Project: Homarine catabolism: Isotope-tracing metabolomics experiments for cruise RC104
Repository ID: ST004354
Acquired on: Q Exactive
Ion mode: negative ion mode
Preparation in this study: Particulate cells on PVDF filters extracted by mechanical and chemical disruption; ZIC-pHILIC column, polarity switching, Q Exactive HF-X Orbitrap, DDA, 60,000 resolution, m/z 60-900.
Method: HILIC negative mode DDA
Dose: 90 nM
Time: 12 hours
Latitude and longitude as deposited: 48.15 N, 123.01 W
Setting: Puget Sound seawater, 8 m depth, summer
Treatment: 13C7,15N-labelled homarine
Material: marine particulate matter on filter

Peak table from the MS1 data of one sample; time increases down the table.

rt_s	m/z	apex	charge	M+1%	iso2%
732	136.8619	1.8e4	-	-	-
733	149.0549	8.3e4	-	-	-
733	151.0552	5.9e4	-	-	-
733	150.0582	5.8e4	-	-	-
733	91.0207	5.3e4	-	-	-
733	259.9936	2.3e4	-	-	-
733	284.0085	1.7e4	-	-	-
733	125.8982	1.3e4	-	-	-
734	150.0518	5.5e4	-	-	-
734	202.0027	4.8e4	-	-	-
734	168.0268	4.7e4	-	-	-
734	106.0681	3.4e4	-	-	-
734	134.0478	2.5e4	-	-	-
734	187.0220	2.2e4	-	-	-
734	129.0310	1.8e4	-	-	-
734	206.1622	1.7e4	-	-	-
734	211.0664	1.5e4	-	-	-
734	158.9553	1.5e4	-	-	-
735	191.0418	3.6e4	-	-	-
735	226.0177	2.9e4	-	-	-
735	192.0388	2.6e4	-	-	-
735	103.0518	2.5e4	-	-	-
735	99.9244	1.8e4	-	-	-
735	157.0102	1.6e4	-	-	-
735	110.0428	1.2e4	-	-	-
736	133.0508	7.5e4	-	-	-
736	94.9629	3.8e4	-	-	-
736	162.0663	3.8e4	-	-	-
736	93.0080	2.5e4	-	-	-
736	246.0135	1.7e4	-	-	-
736	161.0822	1.7e4	-	-	-
736	105.0648	1.3e4	-	-	-
736	140.0454	1.2e4	-	-	-
738	145.0509	8.2e4	-	-	-
738	131.0351	5.8e4	-	-	-
738	157.0509	4.8e4	-	-	-
738	108.0554	2.6e4	-	-	-
738	146.0712	2.3e4	-	-	-
738	119.0238	1.6e4	-	-	-
739	61.1150	9.1e4	-	-	-
739	211.2786	5.0e4	-	-	-
739	212.8744	4.7e4	-	-	-
739	181.0132	2.1e4	-	-	-
739	112.9980	1.5e4	-	-	-
739	319.0502	1.3e4	-	-	-
740	61.0166	7.2e4	-	-	-
740	134.0479	2.3e4	-	-	-
740	212.3611	1.3e4	-	-	-
742	148.0517	3.3e4	-	-	-
742	107.0652	3.1e4	-	-	-
742	159.0288	2.1e4	-	-	-
742	125.8990	1.7e4	-	-	-
742	76.9967	1.7e4	-	-	-
743	61.0177	5.8e4	-	-	-
743	302.0065	2.0e4	-	-	-
743	157.0001	1.8e4	-	-	-
743	165.0771	1.5e4	-	-	-
744	503.1614	2.5e4	-	-	-
744	61.0034	1.3e4	-	-	-
744	245.0167	1.2e4	-	-	-
745	339.0237	1.8e4	-	-	-
745	129.0309	1.4e4	-	-	-
745	343.9947	1.2e4	-	-	-
746	131.0351	6.9e4	-	-	-
746	95.0237	5.7e4	-	-	-
746	66.0084	3.3e4	-	-	-
746	160.0604	3.2e4	-	-	-
746	216.0883	2.6e4	-	-	-
746	187.0617	2.4e4	-	-	-
746	131.0814	2.3e4	-	-	-
746	164.0455	2.1e4	-	-	-
746	84.0190	1.7e4	-	-	-
746	98.0346	1.7e4	-	-	-
746	112.0391	1.6e4	-	-	-
746	100.0026	1.5e4	-	-	-
746	135.0347	1.3e4	-	-	-
746	183.0668	1.3e4	-	-	-
748	174.0874	3.0e4	-	-	-
748	190.0726	2.1e4	-	-	-
748	61.0255	1.5e4	-	-	-
749	92.9742	1.2e4	-	-	-
750	146.0349	1.8e4	-	-	-
750	356.8937	1.8e4	-	-	-
750	107.0367	1.3e4	-	-	-
752	212.0171	3.7e4	-	-	-
752	134.0712	2.5e4	-	-	-
752	94.0285	1.7e4	-	-	-
752	248.9649	1.6e4	-	-	-
752	118.0034	1.6e4	-	-	-
752	120.0190	1.4e4	-	-	-
753	61.0169	8.8e4	-	-	-
753	61.1148	5.4e4	-	-	-
753	182.0579	3.3e4	-	-	-
753	161.0444	2.8e4	-	-	-
753	230.9541	1.5e4	-	-	-
753	114.9850	1.4e4	-	-	-
754	150.9583	4.8e4	-	-	-
754	96.9104	1.7e4	-	-	-
754	115.0500	1.4e4	-	-	-
756	121.0282	2.8e4	-	-	-
